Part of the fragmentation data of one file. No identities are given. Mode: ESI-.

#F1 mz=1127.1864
441.0834 / 100, 169.0143 / 52, 289.0724 / 51, 883.1739 / 11, 125.0249 / 8, 245.0820 / 5, 271.0614 / 5, 463.0665 / 4, 170.0182 / 4, 936.0869 / 4, 203.0722 / 3, 193.0151 / 3, 169.0501 / 2, 441.1457 / 2

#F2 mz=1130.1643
441.0828 / 100, 169.0145 / 41, 289.0721 / 39, 883.1720 / 11, 125.0248 / 5, 169.0501 / 4, 245.0814 / 4, 271.0609 / 3, 936.0837 / 3, 463.0646 / 3, 170.0178 / 3, 193.0146 / 2, 441.1446 / 2, 937.0870 / 2

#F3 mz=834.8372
112.9861 / 100, 206.9727 / 49, 198.9374 / 34, 249.9651 / 32, 334.9110 / 23, 235.9265 / 14, 604.8698 / 14, 536.8831 / 14, 400.9088 / 14, 792.8591 / 14, 385.9392 / 11, 332.9206 / 11, 190.9299 / 11, 232.9877 / 10

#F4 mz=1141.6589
441.0834 / 100, 169.0143 / 52, 289.0724 / 51, 883.1739 / 10, 125.0249 / 8, 245.0820 / 5, 271.0614 / 5, 463.0665 / 4, 170.0182 / 4, 936.0869 / 4, 203.0722 / 3, 193.0151 / 3, 169.0501 / 2, 441.1457 / 2

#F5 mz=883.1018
441.0828 / 100, 169.0145 / 41, 289.0721 / 39, 125.0248 / 5, 245.0814 / 4, 271.0609 / 3, 463.0646 / 3, 170.0178 / 3, 169.0501 / 2, 193.0146 / 2, 203.0718 / 2, 441.1446 / 2, 331.0463 / 2, 303.0522 / 1

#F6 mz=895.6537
441.0834 / 100, 169.0143 / 52, 289.0724 / 51, 883.1739 / 11, 125.0249 / 8, 245.0820 / 5, 271.0614 / 5, 463.0665 / 4, 170.0182 / 4, 203.0722 / 3, 193.0151 / 3, 169.0501 / 2, 441.1457 / 2, 331.0461 / 2

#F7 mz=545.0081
495.0031 / 100, 477.0580 / 70, 511.0450 / 49, 151.0402 / 46, 293.0429 / 39, 493.9934 / 35, 126.0293 / 24, 341.9814 / 20, 185.0608 / 19, 465.0456 / 18, 311.0546 / 17, 164.0129 / 15, 356.9679 / 14, 503.0039 / 13

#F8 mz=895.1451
441.0822 / 100, 169.0145 / 65, 289.0717 / 60, 883.1702 / 10, 125.0246 / 9, 245.0821 / 7, 271.0608 / 7, 463.0646 / 6, 170.0180 / 5, 203.0719 / 4, 193.0144 / 4, 205.0524 / 3, 495.0031 / 3, 303.0504 / 3

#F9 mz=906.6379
463.0646 / 100, 495.0031 / 59, 205.0524 / 58, 203.0719 / 58, 477.0580 / 41, 145.0302 / 29, 151.0402 / 28, 511.0450 / 27, 293.0429 / 24, 187.0402 / 20, 229.0493 / 20, 493.9934 / 19, 149.0238 / 18, 159.0461 / 18

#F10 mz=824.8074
400.9088 / 100, 190.9299 / 76, 232.9877 / 70, 394.8895 / 60, 258.9134 / 59, 672.8613 / 56, 145.9316 / 49, 146.9375 / 46, 326.9035 / 43, 154.9484 / 20, 306.9191 / 16, 242.9464 / 14

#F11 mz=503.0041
169.0147 / 100, 441.0826 / 95, 289.0722 / 75, 125.0251 / 15, 245.0822 / 12, 271.0626 / 11, 463.0636 / 8, 170.0184 / 7, 477.0565 / 6, 193.0146 / 6, 495.0026 / 6, 203.0724 / 6, 137.0247 / 4, 303.0528 / 4

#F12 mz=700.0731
477.0565 / 100, 493.9934 / 46, 364.9648 / 17, 492.9975 / 13

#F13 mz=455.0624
293.0415 / 100, 311.0565 / 70, 145.0306 / 67, 325.0337 / 51, 341.9865 / 41, 357.9654 / 20

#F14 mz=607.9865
169.0148 / 100, 289.0710 / 66, 125.0248 / 20, 463.0610 / 13, 245.0807 / 13, 495.0027 / 9, 137.0256 / 8, 193.0147 / 8, 203.0728 / 7, 170.0180 / 7, 205.0483 / 7, 271.0618 / 7, 303.0510 / 4, 151.0378 / 4

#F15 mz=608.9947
311.0565 / 100, 503.0027 / 57, 325.0337 / 54, 356.9677 / 44, 492.9977 / 41, 512.0464 / 39, 533.0369 / 39

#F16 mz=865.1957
865.1981 / 100

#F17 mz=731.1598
289.0734 / 100, 731.1580 / 56

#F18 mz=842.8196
206.9727 / 100, 198.9374 / 69, 334.9110 / 48, 235.9265 / 29, 604.8698 / 29, 400.9088 / 28, 792.8591 / 28, 385.9392 / 23, 332.9206 / 23, 190.9299 / 22, 250.9649 / 21, 232.9877 / 20, 468.8958 / 19, 402.8999 / 17

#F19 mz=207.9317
169.0138 / 100, 125.0248 / 23

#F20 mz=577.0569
477.0592 / 100, 511.0517 / 81, 311.0556 / 59, 493.9971 / 45, 479.0512 / 44, 366.0170 / 23, 327.0034 / 20, 299.0128 / 17

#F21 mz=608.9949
477.0592 / 100, 511.0517 / 63, 311.0556 / 46, 493.9971 / 35, 479.0512 / 35, 340.9735 / 24, 366.0170 / 18, 327.0034 / 16, 299.0128 / 13

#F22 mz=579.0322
495.0015 / 100, 477.0571 / 73, 464.0675 / 62, 511.0500 / 60, 293.0418 / 50, 246.0858 / 48, 479.0494 / 37, 311.0540 / 34, 493.9966 / 32, 205.0126 / 29, 164.0118 / 28, 502.9993 / 26, 325.0292 / 24, 175.0423 / 23

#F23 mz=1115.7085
441.0825 / 100, 169.0142 / 50, 289.0719 / 39, 883.1709 / 10, 125.0249 / 6, 245.0820 / 4, 271.0612 / 3, 170.0178 / 3, 463.0647 / 3, 936.0833 / 3, 193.0150 / 2, 203.0720 / 2, 441.1444 / 2, 205.0138 / 2

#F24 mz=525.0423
441.0820 / 100, 169.0141 / 54, 289.0715 / 45, 125.0244 / 8, 245.0823 / 5, 271.0616 / 4, 463.0638 / 4, 170.0180 / 3, 193.0139 / 3, 203.0719 / 3, 169.0498 / 3, 331.0453 / 2, 205.0511 / 2, 495.0012 / 2

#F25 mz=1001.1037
441.0831 / 100, 169.0145 / 38, 289.0720 / 35, 883.1718 / 10, 125.0247 / 5, 245.0823 / 3, 271.0613 / 3, 170.0179 / 3, 936.0748 / 2, 463.0653 / 2, 169.0503 / 2, 441.1449 / 2, 203.0714 / 2, 193.0144 / 2

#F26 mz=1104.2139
441.0831 / 100, 169.0145 / 40, 289.0720 / 35, 883.1718 / 10, 125.0247 / 5, 245.0823 / 3, 271.0613 / 3, 170.0179 / 3, 936.0748 / 2, 463.0653 / 2, 203.0714 / 2, 193.0144 / 2, 331.0459 / 2, 441.1449 / 2

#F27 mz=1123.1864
441.0831 / 100, 169.0145 / 38, 289.0720 / 35, 883.1718 / 10, 125.0247 / 5, 245.0823 / 3, 271.0613 / 3, 170.0179 / 3, 936.0748 / 2, 463.0653 / 2, 169.0503 / 2, 441.1449 / 2, 203.0714 / 2, 193.0144 / 2

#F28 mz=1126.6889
441.0831 / 100, 169.0145 / 38, 289.0720 / 35, 883.1718 / 10, 125.0247 / 5, 245.0823 / 3, 271.0613 / 3, 170.0179 / 3, 936.0748 / 2, 463.0653 / 2, 169.0503 / 2, 441.1449 / 2, 203.0714 / 2, 193.0144 / 2

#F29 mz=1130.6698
441.0831 / 100, 169.0145 / 40, 289.0720 / 35, 883.1718 / 10, 125.0247 / 5, 245.0823 / 3, 271.0613 / 3, 170.0179 / 3, 936.0748 / 2, 463.0653 / 2, 441.1449 / 2, 203.0714 / 2, 193.0144 / 2, 331.0459 / 2

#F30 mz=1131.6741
441.0831 / 100, 169.0145 / 40, 289.0720 / 35, 883.1718 / 10, 125.0247 / 5, 245.0823 / 3, 271.0613 / 3, 170.0179 / 3, 936.0748 / 2, 203.0714 / 2, 463.0653 / 2, 441.1449 / 2, 193.0144 / 2, 331.0459 / 2

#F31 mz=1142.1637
441.0831 / 100, 169.0145 / 40, 289.0720 / 35, 883.1718 / 10, 125.0247 / 5, 245.0823 / 3, 271.0613 / 3, 170.0179 / 3, 936.0748 / 2, 463.0653 / 2, 441.1449 / 2, 203.0714 / 2, 193.0144 / 2, 331.0459 / 2

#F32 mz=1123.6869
441.0831 / 100, 169.0145 / 38, 289.0720 / 35, 883.1718 / 10, 125.0247 / 5, 245.0823 / 3, 271.0613 / 3, 170.0179 / 3, 936.0748 / 2, 463.0653 / 2, 169.0503 / 2, 441.1449 / 2, 203.0714 / 2, 193.0144 / 2

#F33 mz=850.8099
400.9088 / 100, 190.9299 / 76, 250.9649 / 76, 232.9877 / 70, 394.8895 / 60, 162.9841 / 59, 258.9134 / 59, 672.8613 / 56, 145.9316 / 49, 146.9375 / 46, 197.9423 / 44, 326.9035 / 43, 170.9423 / 42, 199.9376 / 30

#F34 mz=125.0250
125.0247 / 100, 123.0455 / 4, 123.0080 / 3, 109.0295 / 2, 121.0293 / 2

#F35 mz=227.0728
169.0145 / 100, 125.0247 / 13, 170.0179 / 7, 169.0503 / 5, 203.0714 / 5, 193.0144 / 5, 187.0403 / 4, 205.0502 / 3, 137.0249 / 3, 166.9996 / 3, 151.0399 / 2, 179.0349 / 2, 149.0247 / 2, 161.0613 / 2

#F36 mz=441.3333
169.0145 / 100, 289.0720 / 92, 125.0247 / 13, 245.0823 / 8, 271.0613 / 8, 170.0179 / 7, 169.0503 / 5, 203.0714 / 5, 193.0144 / 5, 331.0459 / 4, 303.0512 / 4, 205.0502 / 3, 137.0249 / 3, 166.9996 / 3

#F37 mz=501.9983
441.0831 / 100, 169.0145 / 38, 289.0720 / 35, 125.0247 / 5, 245.0823 / 3, 271.0613 / 3, 170.0179 / 3, 463.0653 / 2, 169.0503 / 2, 441.1449 / 2, 203.0714 / 2, 193.0144 / 2, 331.0459 / 2, 303.0512 / 1

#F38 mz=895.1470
441.0831 / 100, 169.0145 / 38, 289.0720 / 35, 883.1718 / 10, 125.0247 / 5, 245.0823 / 3, 271.0613 / 3, 170.0179 / 3, 463.0653 / 2, 169.0503 / 2, 441.1449 / 2, 203.0714 / 2, 193.0144 / 2, 331.0459 / 2

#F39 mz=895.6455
441.0831 / 100, 169.0145 / 38, 289.0720 / 35, 883.1718 / 10, 125.0247 / 5, 245.0823 / 3, 271.0613 / 3, 170.0179 / 3, 463.0653 / 2, 169.0503 / 2, 441.1449 / 2, 203.0714 / 2, 193.0144 / 2, 331.0459 / 2

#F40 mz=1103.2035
441.0829 / 100, 169.0142 / 43, 289.0720 / 37, 883.1718 / 10, 125.0246 / 5, 245.0824 / 4, 271.0612 / 3, 170.0183 / 3, 936.0842 / 3, 463.0649 / 3, 203.0714 / 2, 193.0143 / 2, 441.1444 / 2, 205.0137 / 2

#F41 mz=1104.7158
441.0829 / 100, 169.0142 / 43, 289.0720 / 37, 883.1718 / 10, 125.0246 / 5, 245.0824 / 4, 271.0612 / 3, 170.0183 / 3, 936.0842 / 3, 463.0649 / 3, 203.0714 / 2, 193.0143 / 2, 205.0137 / 2, 441.1444 / 2

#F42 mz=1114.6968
441.0829 / 100, 169.0142 / 41, 289.0720 / 37, 883.1718 / 10, 125.0246 / 5, 245.0824 / 4, 271.0612 / 3, 170.0183 / 3, 936.0842 / 3, 463.0649 / 3, 203.0714 / 2, 193.0143 / 2, 169.0502 / 2, 441.1444 / 2

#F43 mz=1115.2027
441.0829 / 100, 169.0142 / 43, 289.0720 / 37, 883.1718 / 10, 125.0246 / 5, 245.0824 / 4, 271.0612 / 3, 170.0183 / 3, 936.0842 / 3, 463.0649 / 3, 203.0714 / 2, 193.0143 / 2, 441.1444 / 2, 205.0137 / 2

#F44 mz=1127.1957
441.0829 / 100, 169.0142 / 41, 289.0720 / 37, 883.1718 / 10, 125.0246 / 5, 245.0824 / 4, 271.0612 / 3, 170.0183 / 3, 936.0842 / 3, 463.0649 / 3, 203.0714 / 2, 193.0143 / 2, 441.1444 / 2, 169.0502 / 2

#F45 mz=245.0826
169.0142 / 100, 125.0246 / 13, 245.0824 / 9, 170.0183 / 7, 203.0714 / 5, 193.0143 / 5, 169.0502 / 4, 205.0510 / 3, 137.0252 / 3, 187.0408 / 3, 166.9984 / 3, 151.0403 / 2, 179.0350 / 2, 165.0189 / 2

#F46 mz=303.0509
169.0142 / 100, 289.0720 / 89, 125.0246 / 13, 245.0824 / 9, 271.0612 / 8, 170.0183 / 7, 203.0714 / 5, 193.0143 / 5, 169.0502 / 4, 303.0515 / 4, 205.0510 / 3, 137.0252 / 3, 289.1202 / 3, 187.0408 / 3

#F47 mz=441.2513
169.0142 / 100, 289.0720 / 89, 125.0246 / 13, 245.0824 / 9, 271.0612 / 8, 170.0183 / 7, 203.0714 / 5, 193.0143 / 5, 169.0502 / 4, 187.0408 / 4, 331.0470 / 4, 303.0515 / 4, 205.0510 / 3, 137.0252 / 3

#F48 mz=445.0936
441.0829 / 100, 169.0142 / 41, 289.0720 / 37, 125.0246 / 5, 245.0824 / 4, 271.0612 / 3, 170.0183 / 3, 203.0714 / 2, 193.0143 / 2, 441.1444 / 2, 169.0502 / 2, 331.0470 / 2, 303.0515 / 2, 205.0510 / 1

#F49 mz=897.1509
289.1202 / 100, 881.1555 / 34, 304.0543 / 25, 440.0689 / 22, 879.1423 / 11, 209.0609 / 11, 260.0668 / 11, 664.0126 / 9, 423.0760 / 9, 461.0486 / 8, 241.0518 / 8, 455.0654 / 8, 501.9941 / 8, 329.0286 / 7

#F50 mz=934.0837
441.0829 / 100, 169.0142 / 41, 289.0720 / 37, 883.1718 / 10, 125.0246 / 5, 245.0824 / 4, 271.0612 / 3, 170.0183 / 3, 463.0649 / 3, 203.0714 / 2, 193.0143 / 2, 169.0502 / 2, 441.1444 / 2, 303.0515 / 2

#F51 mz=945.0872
441.0829 / 100, 169.0142 / 42, 289.0720 / 38, 125.0246 / 6, 245.0824 / 4, 271.0612 / 4, 170.0183 / 3, 936.0842 / 3, 463.0649 / 3, 203.0714 / 2, 193.0143 / 2, 169.0502 / 2, 441.1444 / 2, 331.0470 / 2

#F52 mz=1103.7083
441.0830 / 100, 169.0145 / 52, 289.0722 / 40, 883.1710 / 9, 125.0244 / 7, 245.0825 / 4, 271.0617 / 3, 463.0650 / 3, 170.0182 / 3, 936.0848 / 3, 193.0146 / 3, 203.0720 / 3, 205.0163 / 2, 331.0472 / 2

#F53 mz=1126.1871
495.0013 / 100, 289.1192 / 81, 477.0615 / 80, 165.0198 / 76, 511.0456 / 64, 293.0444 / 54, 126.0278 / 54, 123.0126 / 52, 164.0119 / 48, 479.0481 / 46, 311.0546 / 42, 325.0319 / 41, 204.0739 / 40, 493.9930 / 38

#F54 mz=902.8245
248.9604 / 100, 316.9483 / 57, 384.9360 / 28, 180.9734 / 27, 452.9227 / 19, 112.9861 / 16, 520.9088 / 13, 588.9004 / 9, 206.9727 / 8, 198.9374 / 6, 249.9651 / 5, 334.9110 / 5, 656.8806 / 4, 317.9507 / 4

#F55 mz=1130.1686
441.0831 / 100, 169.0144 / 57, 289.0719 / 49, 125.0246 / 9, 883.1708 / 9, 245.0817 / 6, 271.0620 / 4, 463.0658 / 4, 170.0185 / 4, 936.0826 / 4, 203.0714 / 3, 193.0142 / 3, 205.0503 / 2, 331.0470 / 2

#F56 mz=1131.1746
441.0830 / 100, 169.0145 / 52, 289.0722 / 40, 883.1710 / 9, 125.0244 / 7, 245.0825 / 4, 271.0617 / 3, 463.0650 / 3, 170.0182 / 3, 936.0848 / 3, 193.0146 / 3, 203.0720 / 3, 205.0163 / 2, 331.0472 / 2

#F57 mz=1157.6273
441.0830 / 100, 169.0145 / 46, 289.0722 / 40, 883.1710 / 9, 125.0244 / 7, 169.0503 / 5, 245.0825 / 4, 271.0617 / 3, 463.0650 / 3, 170.0182 / 3, 936.0848 / 3, 193.0146 / 3, 203.0720 / 3, 331.0472 / 2

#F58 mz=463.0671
169.0145 / 100, 125.0244 / 15, 290.0763 / 10, 245.0825 / 9, 271.0617 / 7, 463.0650 / 7, 170.0182 / 6, 203.0720 / 5, 193.0146 / 5, 331.0472 / 4, 205.0520 / 3, 137.0252 / 3, 166.9990 / 3, 303.0517 / 3

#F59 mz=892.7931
400.9088 / 100, 190.9299 / 76, 232.9877 / 70, 394.8895 / 60, 258.9134 / 59, 672.8613 / 56, 145.9316 / 49, 146.9375 / 46, 326.9035 / 43, 154.9484 / 20, 306.9191 / 16, 242.9464 / 14

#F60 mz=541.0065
441.0831 / 100, 169.0144 / 57, 289.0719 / 49, 125.0246 / 9, 245.0817 / 6, 463.0658 / 4, 271.0620 / 4, 170.0185 / 4, 203.0714 / 3, 193.0142 / 3, 205.0503 / 2, 331.0470 / 2, 169.0502 / 2, 303.0509 / 2

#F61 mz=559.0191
441.0831 / 100, 169.0145 / 38, 289.0720 / 35, 125.0247 / 5, 245.0823 / 3, 271.0613 / 3, 170.0179 / 3, 463.0653 / 2, 169.0503 / 2, 441.1449 / 2, 203.0714 / 2, 193.0144 / 2, 331.0459 / 2, 303.0512 / 1

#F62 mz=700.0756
441.0830 / 100, 169.0145 / 46, 289.0722 / 40, 125.0244 / 7, 245.0825 / 4, 271.0617 / 3, 463.0650 / 3, 170.0182 / 3, 193.0146 / 3, 203.0720 / 3, 169.0503 / 2, 331.0472 / 2, 137.0252 / 2, 441.1446 / 2

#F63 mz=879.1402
441.0830 / 100, 169.0145 / 46, 289.0722 / 40, 125.0244 / 7, 169.0503 / 5, 245.0825 / 4, 271.0617 / 3, 463.0650 / 3, 170.0182 / 3, 193.0146 / 3, 203.0720 / 3, 331.0472 / 2, 441.1446 / 2, 137.0252 / 2

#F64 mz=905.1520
441.0830 / 100, 169.0145 / 52, 289.0722 / 40, 883.1710 / 9, 125.0244 / 7, 245.0825 / 4, 271.0617 / 3, 463.0650 / 3, 170.0182 / 3, 193.0146 / 3, 203.0720 / 3, 205.0163 / 2, 331.0472 / 2, 441.1446 / 2

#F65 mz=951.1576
441.0829 / 100, 169.0142 / 43, 289.0720 / 37, 883.1718 / 10, 125.0246 / 5, 245.0824 / 4, 271.0612 / 3, 170.0183 / 3, 936.0842 / 3, 463.0649 / 3, 203.0714 / 2, 193.0143 / 2, 441.1444 / 2, 331.0470 / 2

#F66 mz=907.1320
441.0830 / 100, 169.0145 / 52, 289.0722 / 40, 883.1710 / 9, 125.0244 / 7, 245.0825 / 4, 271.0617 / 3, 463.0650 / 3, 170.0182 / 3, 193.0146 / 3, 203.0720 / 3, 205.0163 / 2, 331.0472 / 2, 137.0252 / 2

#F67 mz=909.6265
441.0830 / 100, 169.0145 / 46, 289.0722 / 40, 883.1710 / 9, 125.0244 / 7, 169.0503 / 5, 245.0825 / 4, 271.0617 / 3, 463.0650 / 3, 170.0182 / 3, 193.0146 / 3, 203.0720 / 3, 331.0472 / 2, 441.1446 / 2

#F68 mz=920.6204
441.0831 / 100, 169.0144 / 57, 289.0719 / 49, 125.0246 / 9, 883.1708 / 9, 245.0817 / 6, 271.0620 / 4, 463.0658 / 4, 170.0185 / 4, 203.0714 / 3, 193.0142 / 3, 205.0503 / 2, 331.0470 / 2, 169.0502 / 2

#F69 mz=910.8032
400.9088 / 100, 190.9299 / 76, 250.9649 / 76, 232.9877 / 70, 394.8895 / 60, 162.9841 / 59, 258.9134 / 59, 672.8613 / 56, 145.9316 / 49, 146.9375 / 46, 197.9423 / 44, 326.9035 / 43, 170.9423 / 42, 199.9376 / 30

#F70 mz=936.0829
441.0830 / 100, 169.0145 / 52, 289.0722 / 40, 883.1710 / 9, 125.0244 / 7, 245.0825 / 4, 271.0617 / 3, 463.0650 / 3, 170.0182 / 3, 936.0848 / 3, 193.0146 / 3, 203.0720 / 3, 205.0163 / 2, 331.0472 / 2

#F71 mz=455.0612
205.0508 / 100, 293.0445 / 42, 301.0371 / 34, 311.0535 / 31, 325.0320 / 27, 164.0137 / 21, 313.0341 / 21, 437.0559 / 17, 275.0550 / 13, 356.9677 / 12, 327.0050 / 11, 342.9882 / 10, 366.0227 / 10, 257.0428 / 8

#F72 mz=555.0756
169.0143 / 100, 125.0246 / 16, 245.0826 / 9, 463.0653 / 9, 290.0750 / 9, 170.0178 / 7, 271.0626 / 7, 203.0712 / 6, 193.0153 / 5, 495.0024 / 5, 477.0619 / 4, 205.0508 / 4, 137.0254 / 4, 331.0457 / 3

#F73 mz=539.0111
477.0619 / 100, 205.0508 / 91, 495.0024 / 89, 464.0683 / 48, 511.0470 / 41, 165.0189 / 38, 293.0445 / 38, 289.1197 / 32, 159.0457 / 29, 311.0535 / 28, 493.9956 / 22, 126.0288 / 22, 325.0320 / 20, 503.0005 / 20

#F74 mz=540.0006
441.0825 / 100, 169.0143 / 83, 289.0720 / 64, 125.0246 / 13, 245.0826 / 8, 463.0653 / 7, 271.0626 / 7, 170.0178 / 6, 193.0153 / 5, 203.0712 / 5, 495.0024 / 4, 205.0508 / 4, 477.0619 / 4, 169.0500 / 3

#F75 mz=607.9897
441.0825 / 100, 169.0143 / 83, 289.0720 / 64, 125.0246 / 13, 245.0826 / 8, 463.0653 / 7, 271.0626 / 7, 170.0178 / 6, 203.0712 / 5, 193.0153 / 4, 495.0024 / 4, 477.0619 / 4, 205.0508 / 3, 169.0500 / 3

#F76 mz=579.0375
169.0144 / 100, 441.0833 / 93, 289.0719 / 65, 125.0247 / 19, 245.0825 / 13, 463.0639 / 11, 271.0612 / 8, 170.0178 / 8, 203.0721 / 8, 193.0153 / 7, 495.0050 / 6, 477.0605 / 5, 137.0257 / 5, 205.0499 / 5

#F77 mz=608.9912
169.0144 / 100, 125.0247 / 19, 245.0825 / 12, 463.0639 / 11, 290.0752 / 8, 193.0153 / 7, 203.0721 / 7, 170.0178 / 6, 271.0612 / 6, 495.0050 / 6, 137.0257 / 5, 205.0499 / 5, 477.0605 / 4, 151.0399 / 4

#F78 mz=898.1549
206.9715 / 100, 169.0162 / 65, 134.8669 / 15

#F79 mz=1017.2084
206.9740 / 100, 289.0720 / 47, 169.0153 / 44, 132.8683 / 33, 190.9264 / 33

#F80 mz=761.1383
206.9733 / 100, 190.9267 / 52, 169.0142 / 52, 289.0728 / 35, 134.8660 / 28

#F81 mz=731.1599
731.1495 / 100, 289.0737 / 69, 169.0145 / 53, 190.9306 / 27, 441.0812 / 21, 271.0635 / 15

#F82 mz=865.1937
206.9731 / 100, 190.9326 / 38

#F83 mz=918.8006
400.9088 / 100, 190.9299 / 76, 232.9877 / 70, 394.8895 / 60, 162.9841 / 59, 258.9134 / 59, 672.8613 / 56, 145.9316 / 49, 146.9375 / 46, 326.9035 / 43, 170.9423 / 42, 154.9484 / 20, 306.9191 / 16, 242.9464 / 14

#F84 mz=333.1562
132.8702 / 100

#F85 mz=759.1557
206.9742 / 100, 289.0719 / 25, 301.0736 / 22, 162.9844 / 13

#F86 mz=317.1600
206.9722 / 100, 169.0169 / 41, 190.9294 / 22

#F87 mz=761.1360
190.9267 / 100, 132.8670 / 60

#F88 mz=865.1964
190.9267 / 100

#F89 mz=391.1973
206.9740 / 100, 190.9269 / 27, 146.9427 / 25, 169.0174 / 19, 134.8676 / 14

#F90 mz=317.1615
190.9335 / 100, 134.8718 / 99

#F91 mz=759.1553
206.9737 / 100, 190.9280 / 23, 134.8663 / 14
